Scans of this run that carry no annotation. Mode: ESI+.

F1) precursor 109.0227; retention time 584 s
mass               RelativeIntensity
67.0549            1.00
68.0502            0.64
72.9378            0.47
78.8715            0.37
81.0706            0.44
87.0048            0.48

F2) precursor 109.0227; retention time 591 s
mass               RelativeIntensity
67.0549            1.00
68.0501            0.62
72.9379            0.61
81.0704            0.41
87.0045            0.32

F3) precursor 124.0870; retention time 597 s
mass               RelativeIntensity
94.9148            0.06
96.0450            0.14
112.0396           0.17
124.0870           1.00

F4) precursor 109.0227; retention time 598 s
mass               RelativeIntensity
67.0549            1.00
68.0501            0.64
70.9423            0.36
72.9379            0.81
77.0747            0.27
86.0069            0.36
87.0046            0.82
90.9483            0.45
99.9177            0.31

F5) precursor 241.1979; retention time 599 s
mass               RelativeIntensity
75.0266            0.34
93.0371            1.00
115.0577           0.05
116.0527           0.20
241.1977           0.24

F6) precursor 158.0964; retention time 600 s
mass               RelativeIntensity
55.9351            0.03
58.0658            0.03
78.9976            0.09
97.0080            0.45
106.9922           0.28
117.9593           0.03
120.0237           0.07
125.0026           0.66
130.0080           0.09
141.0178           0.08
148.0182           0.14
158.0963           1.00

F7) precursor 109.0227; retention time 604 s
mass               RelativeIntensity
67.0549            1.00
68.0498            0.67
72.9136            0.46
72.9376            0.63
81.0701            0.49
87.0048            0.62
90.9481            0.78
95.1254            0.50

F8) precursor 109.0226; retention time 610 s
mass               RelativeIntensity
63.9628            0.29
67.0549            0.80
68.0502            0.96
72.9378            1.00
87.0047            0.60
90.9482            0.40
92.0016            0.31

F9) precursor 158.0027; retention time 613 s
mass               RelativeIntensity
55.9352            0.05
78.9975            0.13
97.0080            0.65
106.9923           0.40
112.0761           0.04
120.0238           0.11
125.0026           1.00
130.0079           0.10
141.0182           0.07
148.0183           0.18

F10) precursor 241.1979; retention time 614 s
mass               RelativeIntensity
75.0267            0.42
93.0371            1.00
115.0575           0.07
116.0529           0.24
200.2005           0.04
241.1974           0.26

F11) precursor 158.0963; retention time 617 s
mass               RelativeIntensity
55.9352            0.03
58.0659            0.03
78.9976            0.09
97.0081            0.36
106.9922           0.23
120.0240           0.05
125.0027           0.54
130.0078           0.09
141.0183           0.06
148.0181           0.10
158.0964           1.00

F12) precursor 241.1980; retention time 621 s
mass               RelativeIntensity
75.0267            0.40
93.0371            1.00
116.0528           0.26
200.2014           0.04
241.1983           0.28

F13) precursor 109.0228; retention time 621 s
mass               RelativeIntensity
67.0549            0.55
68.0504            0.46
72.9378            1.00
81.0707            0.45
90.8894            0.32
96.0102            0.46

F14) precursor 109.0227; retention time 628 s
mass               RelativeIntensity
51.9575            0.33
61.0839            0.30
67.0549            0.66
68.0500            1.00
68.0982            0.51
68.1014            0.54
72.9377            0.57
86.0067            0.43
87.0045            0.57
98.1098            0.32

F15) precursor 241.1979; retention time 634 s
mass               RelativeIntensity
57.0706            0.05
75.0267            0.41
93.0371            1.00
116.0528           0.31
200.2007           0.21
241.1978           0.28

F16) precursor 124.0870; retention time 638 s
mass               RelativeIntensity
69.0431            0.08
96.0448            0.09
107.9683           0.04
112.0394           0.23
124.0872           1.00

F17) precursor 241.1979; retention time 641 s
mass               RelativeIntensity
67.0550            0.05
75.0267            0.43
93.0371            1.00
115.0578           0.05
116.0527           0.24
200.2007           0.16
241.1980           0.38

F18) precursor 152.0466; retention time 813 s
mass               RelativeIntensity
78.9994            0.06
88.0047            0.61
97.0099            0.33
100.0148           0.07
111.0205           1.00
113.9638           0.06
115.9643           0.76
116.9724           0.12
120.0256           0.04
133.9746           0.25
138.9799           0.19
139.9879           0.07

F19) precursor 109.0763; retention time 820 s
mass               RelativeIntensity
53.9298            0.02
68.0501            0.07
70.9426            0.02
72.9379            0.04
109.0763           1.00

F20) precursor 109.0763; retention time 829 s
mass               RelativeIntensity
68.0502            0.04
70.9427            0.02
72.9378            0.04
109.0764           1.00

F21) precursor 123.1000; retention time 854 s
mass               RelativeIntensity
81.0703            0.01
83.0610            0.02
108.0768           0.01
123.1001           1.00

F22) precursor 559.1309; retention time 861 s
mass               RelativeIntensity
102.1325           0.02
314.9478           0.02
324.1477           0.02
432.4168           0.02
520.1821           0.02
559.1310           1.00

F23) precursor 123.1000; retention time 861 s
mass               RelativeIntensity
82.0657            0.01
82.9037            0.01
83.0610            0.03
91.9488            0.01
123.1000           1.00

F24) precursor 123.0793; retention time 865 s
mass               RelativeIntensity
54.9096            0.29
57.9498            0.32
82.0532            0.68
83.0610            1.00
84.0823            0.30
95.1106            0.29
108.0766           0.41

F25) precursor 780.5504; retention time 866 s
mass               RelativeIntensity
55.0551            0.16
57.0708            0.35
67.0550            0.39
69.0707            0.11
71.0737            0.24
71.0863            0.16
81.0705            0.35
83.0861            0.13
86.0970            1.00
95.0861            0.29
109.1016           0.12
146.9818           0.91
184.0733           0.24
780.5493           0.59

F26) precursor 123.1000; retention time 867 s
mass               RelativeIntensity
69.0384            0.01
82.0656            0.01
83.0611            0.03
99.9378            0.01
123.1003           1.00

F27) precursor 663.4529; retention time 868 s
mass               RelativeIntensity
57.0707            1.00
91.0549            0.06
147.1167           0.05
251.0459           0.10
327.0778           0.77
383.1402           0.28
439.2028           0.61
495.2656           0.77
607.3907           0.10
663.4526           0.84

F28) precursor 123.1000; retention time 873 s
mass               RelativeIntensity
82.0531            0.01
82.0656            0.01
83.0609            0.02
123.1000           1.00

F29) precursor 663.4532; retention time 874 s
mass               RelativeIntensity
57.0707            1.00
91.0548            0.06
147.1169           0.07
251.0462           0.09
327.0396           0.04
327.0782           0.76
383.1406           0.30
439.2034           0.56
495.2657           0.82
551.3303           0.06
607.3900           0.07
663.4526           0.96

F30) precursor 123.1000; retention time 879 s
mass               RelativeIntensity
71.0021            0.01
79.0550            0.01
82.0531            0.01
83.0611            0.02
88.9058            0.01
123.1000           1.00

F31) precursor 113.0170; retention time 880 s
mass               RelativeIntensity
58.0659            1.00
64.9063            0.29
72.0628            0.31
83.0610            0.44
96.0450            0.40

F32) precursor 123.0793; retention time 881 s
mass               RelativeIntensity
80.0582            0.38
82.0530            0.38
82.0657            0.33
83.0610            1.00
108.0769           0.25

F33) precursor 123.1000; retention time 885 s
mass               RelativeIntensity
76.9997            0.01
82.0657            0.01
83.0613            0.03
108.0769           0.01
123.1001           1.00

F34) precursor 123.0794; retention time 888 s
mass               RelativeIntensity
64.0601            0.07
82.0532            1.00
83.0610            0.26
123.0799           0.40

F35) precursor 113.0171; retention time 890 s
mass               RelativeIntensity
56.0505            0.45
58.0662            0.97
70.0660            0.58
72.9649            0.41
83.0611            1.00
85.0767            0.59
108.0661           0.42

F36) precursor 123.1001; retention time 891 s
mass               RelativeIntensity
80.0582            0.01
82.0534            0.01
82.0658            0.01
83.0611            0.02
86.0716            0.01
123.1002           1.00

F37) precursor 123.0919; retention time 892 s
mass               RelativeIntensity
82.0532            0.06
82.0658            0.03
83.0610            0.11
123.0921           1.00

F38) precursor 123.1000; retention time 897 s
mass               RelativeIntensity
82.0533            0.09
83.0611            0.02
123.1003           1.00

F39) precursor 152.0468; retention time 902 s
mass               RelativeIntensity
57.9356            0.05
88.0048            0.38
97.0100            0.21
100.0147           0.05
111.0206           0.60
115.9644           1.00
116.9724           0.18
133.9747           0.30
138.9801           0.27
139.9880           0.09

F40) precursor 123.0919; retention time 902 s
mass               RelativeIntensity
80.0580            0.02
82.0531            0.07
82.0657            0.05
82.0738            0.04
83.0609            0.08
108.0774           0.02
123.0920           1.00

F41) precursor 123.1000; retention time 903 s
mass               RelativeIntensity
82.0531            0.02
83.0610            0.02
123.1001           1.00

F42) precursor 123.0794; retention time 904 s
mass               RelativeIntensity
82.0532            1.00
83.0610            0.13

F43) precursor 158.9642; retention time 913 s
mass               RelativeIntensity
72.0452            0.15
72.0814            0.06
90.9772            1.00

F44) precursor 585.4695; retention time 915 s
mass               RelativeIntensity
53.5582            0.06
55.8306            0.06
56.9270            0.05
59.8069            0.05
67.6982            0.12
67.7019            0.10
68.7262            0.05
185.7599           0.06
212.6063           0.06
270.6189           0.06
585.4700           1.00

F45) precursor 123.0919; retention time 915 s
mass               RelativeIntensity
80.0581            0.02
82.0531            0.05
82.0660            0.04
83.0610            0.05
90.0780            0.02
108.0689           0.02
123.0921           1.00

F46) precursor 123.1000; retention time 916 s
mass               RelativeIntensity
80.0585            0.01
82.0531            0.02
82.0658            0.01
83.0610            0.02
123.1001           1.00

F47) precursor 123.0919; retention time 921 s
mass               RelativeIntensity
80.0580            0.03
82.0531            0.03
82.0658            0.02
83.0609            0.08
123.0919           1.00

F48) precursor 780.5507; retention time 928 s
mass               RelativeIntensity
55.0551            0.15
57.0707            0.37
67.0549            0.39
69.0705            0.12
71.0736            0.19
71.0862            0.16
81.0706            0.30
83.0861            0.11
85.1017            0.09
86.0970            0.90
95.0861            0.23
146.9818           1.00
184.0730           0.13
780.5493           0.54

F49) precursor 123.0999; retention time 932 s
mass               RelativeIntensity
68.9801            0.01
82.0657            0.01
83.0610            0.02
123.1001           1.00

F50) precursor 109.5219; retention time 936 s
mass               RelativeIntensity
68.0503            0.71
69.5880            1.00

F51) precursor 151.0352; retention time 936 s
mass               RelativeIntensity
78.9994            0.06
87.0046            0.06
88.0048            0.70
97.0100            0.26
110.0203           0.05
111.0205           1.00
113.9639           0.07
115.9643           0.50
116.9721           0.08
128.0193           0.07
133.9746           0.19
138.9800           0.12
139.9877           0.05

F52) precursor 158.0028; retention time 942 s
mass               RelativeIntensity
55.9352            0.25
72.9378            0.05
78.9977            0.16
97.0081            0.58
106.9923           0.50
112.1126           0.04
117.9595           0.05
120.0237           0.09
125.0027           1.00
128.9507           0.07
130.0081           0.13
135.9453           0.04
146.9609           0.05
148.0186           0.14

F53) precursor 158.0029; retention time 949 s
mass               RelativeIntensity
55.9353            0.45
72.9379            0.08
78.9977            0.18
90.9483            0.05
97.0081            0.64
106.9924           0.53
117.9598           0.05
120.0239           0.05
125.0027           1.00
128.9507           0.12
130.0082           0.10
135.9456           0.06
146.9613           0.08
148.0184           0.12

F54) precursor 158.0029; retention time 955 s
mass               RelativeIntensity
55.9352            0.63
72.9378            0.10
78.9977            0.19
88.9689            0.06
90.9484            0.07
97.0081            0.68
106.9924           0.49
117.9597           0.05
125.0028           1.00
128.9509           0.20
135.9452           0.07
146.9615           0.10
148.0190           0.08
153.9557           0.06

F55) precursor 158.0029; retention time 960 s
mass               RelativeIntensity
55.9352            0.66
72.9378            0.12
78.9977            0.18
88.9690            0.06
90.9482            0.08
97.0081            0.64
106.9924           0.48
125.0027           1.00
125.9613           0.05
128.9510           0.21
135.9453           0.09
146.9613           0.12
148.0184           0.06
153.9559           0.06

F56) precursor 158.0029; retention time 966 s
mass               RelativeIntensity
55.9352            0.82
72.9379            0.13
78.9977            0.16
88.9690            0.06
90.9484            0.07
97.0081            0.60
106.9923           0.46
107.9506           0.06
125.0027           1.00
125.9611           0.06
128.9510           0.24
135.9453           0.13
146.9612           0.16
153.9562           0.08

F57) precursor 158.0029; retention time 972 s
mass               RelativeIntensity
55.9352            0.75
72.9379            0.14
78.9977            0.17
88.9689            0.07
90.9483            0.07
97.0081            0.63
106.9924           0.45
107.9509           0.05
125.0027           1.00
125.9615           0.06
128.9509           0.23
135.9457           0.12
146.9613           0.14
153.9558           0.07

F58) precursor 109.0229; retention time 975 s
mass               RelativeIntensity
53.9398            0.04
55.9353            0.18
67.0550            0.06
70.9425            0.21
71.9301            0.08
72.9378            0.63
77.9994            0.09
86.0070            0.32
87.0047            1.00
88.9531            0.09
90.9481            0.32
95.0119            0.04
96.0099            0.15
106.9636           0.04

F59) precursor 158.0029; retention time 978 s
mass               RelativeIntensity
55.9353            0.73
72.9378            0.14
78.9977            0.14
90.9483            0.08
97.0081            0.61
106.9924           0.42
111.9688           0.07
117.9601           0.05
125.0027           1.00
125.9612           0.08
128.9509           0.21
135.9454           0.13
146.9615           0.12
153.9560           0.07

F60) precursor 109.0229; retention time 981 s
mass               RelativeIntensity
55.9352            0.12
67.0550            0.12
70.9425            0.19
71.9302            0.06
72.9378            0.59
77.9993            0.08
86.0070            0.36
87.0047            1.00
88.9531            0.11
90.9482            0.22
96.0099            0.14

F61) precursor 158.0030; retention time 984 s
mass               RelativeIntensity
55.9353            0.78
70.9426            0.07
72.9378            0.13
78.9977            0.17
88.9691            0.07
90.9483            0.07
97.0081            0.67
106.9923           0.50
111.9687           0.09
125.0027           1.00
128.9509           0.19
135.9455           0.12
146.9614           0.15
153.9557           0.07

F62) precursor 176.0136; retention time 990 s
mass               RelativeIntensity
55.9352            0.54
72.9379            0.09
78.9976            0.09
88.9690            0.09
97.0081            0.48
106.9924           0.47
125.0027           1.00
125.9612           0.07
128.9509           0.34
135.9455           0.19
146.9614           0.25
153.9561           0.11
158.0029           0.24
176.0133           0.11

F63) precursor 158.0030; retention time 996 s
mass               RelativeIntensity
55.9352            0.63
70.9425            0.06
72.9379            0.10
78.9977            0.15
90.9482            0.05
97.0082            0.57
106.9924           0.53
111.9687           0.10
125.0028           1.00
125.9614           0.06
128.9510           0.17
135.9457           0.09
146.9616           0.12
153.9560           0.04

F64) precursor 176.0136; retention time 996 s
mass               RelativeIntensity
55.9353            0.55
72.9379            0.09
78.9977            0.11
88.9691            0.09
90.9483            0.07
97.0081            0.49
106.9924           0.47
125.0028           1.00
128.9509           0.36
135.9455           0.17
146.9615           0.26
153.9560           0.09
158.0029           0.26
176.0133           0.14

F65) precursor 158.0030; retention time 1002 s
mass               RelativeIntensity
55.9353            0.63
70.9426            0.06
72.9379            0.11
78.9977            0.17
90.9480            0.06
97.0081            0.65
106.9924           0.47
111.9687           0.13
125.0028           1.00
125.9610           0.05
128.9509           0.18
135.9458           0.09
146.9614           0.14
153.9563           0.05

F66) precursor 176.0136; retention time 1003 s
mass               RelativeIntensity
55.9352            0.56
72.9379            0.10
78.9977            0.12
88.9691            0.10
97.0081            0.48
106.9924           0.51
125.0027           1.00
125.9611           0.08
128.9510           0.39
135.9454           0.15
146.9614           0.27
153.9562           0.11
158.0028           0.28
176.0134           0.13

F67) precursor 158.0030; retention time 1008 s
mass               RelativeIntensity
55.9352            0.62
70.9425            0.08
72.9378            0.13
78.9977            0.18
88.9688            0.06
90.9482            0.07
97.0081            0.63
106.9923           0.45
111.9686           0.13
125.0027           1.00
128.9510           0.17
135.9454           0.11
146.9613           0.10
153.9559           0.07

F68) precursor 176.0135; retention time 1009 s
mass               RelativeIntensity
55.9352            0.55
72.9379            0.10
78.9976            0.11
88.9690            0.10
97.0081            0.46
106.9923           0.47
125.0027           1.00
128.9509           0.29
135.9453           0.17
146.9613           0.23
153.9560           0.10
158.0029           0.27
158.9613           0.08
176.0135           0.15

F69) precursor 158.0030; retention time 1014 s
mass               RelativeIntensity
54.9478            0.06
55.9352            0.58
70.9425            0.08
72.9378            0.10
78.9976            0.16
90.9482            0.07
97.0081            0.61
106.9923           0.41
111.9688           0.13
125.0027           1.00
128.9510           0.16
135.9454           0.09
146.9614           0.12
153.9559           0.07

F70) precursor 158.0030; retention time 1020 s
mass               RelativeIntensity
53.0395            0.06
55.9352            0.62
70.9426            0.08
72.9378            0.10
78.9977            0.15
90.9483            0.07
97.0081            0.63
106.9924           0.45
111.9687           0.15
125.0027           1.00
128.9508           0.15
135.9453           0.09
146.9614           0.10
153.9560           0.06

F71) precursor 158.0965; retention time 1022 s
mass               RelativeIntensity
55.9352            0.74
70.9425            0.08
72.9378            0.13
78.9976            0.15
90.9483            0.09
97.0081            0.66
106.9923           0.48
111.9687           0.16
125.0027           1.00
128.9509           0.20
135.9455           0.13
146.9614           0.16
153.9561           0.08
158.0964           0.39

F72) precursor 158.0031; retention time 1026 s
mass               RelativeIntensity
54.9477            0.05
55.9352            0.50
70.9425            0.10
72.9378            0.08
78.9977            0.15
97.0081            0.65
106.9924           0.49
111.9686           0.15
125.0027           1.00
128.9508           0.14
129.9791           0.07
135.9454           0.09
146.9614           0.10
153.9560           0.07

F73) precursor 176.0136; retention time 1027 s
mass               RelativeIntensity
55.9353            0.52
72.9379            0.10
78.9977            0.11
88.9689            0.10
90.9482            0.08
97.0081            0.45
106.9923           0.48
125.0027           1.00
128.9510           0.32
135.9454           0.14
146.9613           0.23
153.9559           0.09
158.0029           0.24
176.0132           0.12

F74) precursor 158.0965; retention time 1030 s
mass               RelativeIntensity
55.9352            0.74
70.9426            0.09
72.9379            0.14
78.9976            0.14
90.9482            0.08
97.0081            0.66
106.9923           0.49
111.9687           0.14
125.0027           1.00
128.9509           0.19
135.9453           0.12
146.9613           0.16
153.9558           0.08
158.0964           0.41

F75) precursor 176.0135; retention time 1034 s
mass               RelativeIntensity
55.9352            0.54
72.9379            0.08
78.9976            0.12
88.9689            0.08
97.0081            0.46
106.9923           0.44
125.0027           1.00
128.9509           0.35
135.9453           0.17
146.9614           0.23
153.9563           0.11
158.0029           0.28
158.9615           0.07
176.0130           0.11

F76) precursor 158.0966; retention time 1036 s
mass               RelativeIntensity
55.9353            0.77
70.9426            0.12
72.9379            0.14
78.9977            0.16
90.9483            0.08
97.0082            0.69
106.9924           0.45
111.9687           0.17
125.0028           1.00
128.9509           0.19
129.9791           0.08
135.9455           0.12
146.9613           0.16
158.0965           0.41

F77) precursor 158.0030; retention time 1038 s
mass               RelativeIntensity
55.9352            0.50
70.9426            0.12
72.9379            0.10
78.9977            0.17
88.9690            0.06
90.9481            0.05
97.0081            0.59
106.9923           0.50
111.9686           0.16
125.0027           1.00
128.9509           0.15
129.9791           0.07
135.9453           0.09
146.9614           0.10

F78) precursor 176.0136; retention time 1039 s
mass               RelativeIntensity
55.9352            0.48
72.9379            0.09
78.9977            0.12
88.9690            0.10
90.9482            0.06
97.0081            0.45
106.9923           0.51
125.0027           1.00
128.9509           0.28
135.9454           0.14
146.9614           0.23
153.9562           0.09
158.0029           0.24
176.0140           0.11

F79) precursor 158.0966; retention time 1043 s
mass               RelativeIntensity
55.9353            0.71
70.9426            0.09
72.9379            0.14
78.9977            0.14
90.9484            0.07
97.0081            0.59
106.9924           0.44
111.9688           0.18
125.0027           1.00
128.9509           0.20
135.9455           0.12
146.9614           0.16
153.9559           0.08
158.0965           0.38

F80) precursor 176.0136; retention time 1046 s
mass               RelativeIntensity
55.9353            0.48
72.9380            0.08
78.9978            0.10
88.9690            0.10
97.0081            0.45
106.9923           0.47
125.0027           1.00
125.9610           0.06
128.9509           0.27
135.9454           0.16
146.9613           0.23
153.9560           0.10
158.0028           0.26
176.0134           0.13

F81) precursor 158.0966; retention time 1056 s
mass               RelativeIntensity
55.9352            0.68
70.9426            0.11
72.9379            0.12
78.9977            0.14
90.9483            0.08
97.0081            0.61
106.9923           0.46
111.9687           0.17
125.0027           1.00
128.9509           0.18
135.9454           0.11
146.9612           0.13
153.9561           0.07
158.0964           0.43

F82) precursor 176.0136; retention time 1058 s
mass               RelativeIntensity
55.9353            0.51
72.9380            0.07
78.9977            0.09
88.9690            0.10
90.9485            0.06
97.0082            0.48
106.9924           0.48
125.0028           1.00
128.9510           0.30
135.9454           0.17
146.9613           0.25
153.9558           0.06
158.0030           0.23
176.0135           0.11

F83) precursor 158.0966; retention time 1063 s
mass               RelativeIntensity
55.9353            0.67
70.9426            0.11
72.9379            0.14
78.9978            0.13
97.0082            0.69
106.9924           0.47
111.9688           0.16
125.0028           1.00
128.9510           0.20
129.9790           0.07
135.9454           0.12
146.9613           0.14
153.9559           0.08
158.0965           0.48

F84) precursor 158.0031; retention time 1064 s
mass               RelativeIntensity
53.0395            0.06
55.9353            0.43
70.9426            0.11
72.9379            0.06
78.9977            0.16
90.9482            0.06
97.0081            0.63
106.9924           0.46
111.9687           0.15
125.0028           1.00
128.9508           0.14
129.9791           0.06
135.9453           0.07
146.9615           0.10

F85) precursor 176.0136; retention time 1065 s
mass               RelativeIntensity
55.9352            0.56
72.9379            0.11
78.9977            0.10
88.9689            0.09
90.9485            0.08
97.0081            0.53
106.9923           0.47
125.0027           1.00
128.9509           0.33
135.9453           0.17
146.9615           0.23
153.9563           0.10
158.0030           0.29
176.0132           0.12

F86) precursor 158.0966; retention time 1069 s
mass               RelativeIntensity
55.9352            0.67
70.9425            0.10
72.9379            0.12
78.9977            0.11
97.0081            0.64
106.9923           0.46
111.9687           0.16
125.0027           1.00
128.9509           0.20
129.9791           0.08
135.9455           0.10
146.9614           0.13
153.9558           0.07
158.0964           0.42

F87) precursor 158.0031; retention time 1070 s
mass               RelativeIntensity
53.0394            0.06
55.9352            0.44
70.9425            0.13
72.9379            0.09
78.9977            0.13
90.9480            0.06
97.0081            0.66
106.9923           0.42
111.9686           0.17
125.0027           1.00
128.9508           0.12
129.9791           0.06
135.9453           0.08
146.9612           0.09

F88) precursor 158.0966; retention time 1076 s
mass               RelativeIntensity
55.9352            0.61
70.9426            0.11
72.9379            0.09
78.9977            0.12
90.9482            0.07
97.0081            0.62
106.9923           0.47
111.9687           0.17
125.0027           1.00
128.9509           0.17
129.9792           0.08
135.9454           0.11
146.9614           0.13
158.0964           0.44

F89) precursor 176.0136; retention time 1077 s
mass               RelativeIntensity
55.9353            0.43
72.9379            0.06
78.9976            0.11
88.9689            0.07
97.0081            0.47
106.9924           0.42
125.0027           1.00
125.9614           0.05
128.9510           0.29
135.9453           0.11
146.9615           0.19
153.9568           0.06
158.0029           0.26
176.0137           0.12

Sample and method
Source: Mus musculus
Instrument: Q Exactive
Preparation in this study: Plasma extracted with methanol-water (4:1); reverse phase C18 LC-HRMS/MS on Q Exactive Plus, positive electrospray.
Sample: strain: C57Bl/6j; treatment: antibiotics; method: C18 positive, Q Exactive Plus; extract: methanol-water (4:1); health: healthy; material: blood plasma
Study: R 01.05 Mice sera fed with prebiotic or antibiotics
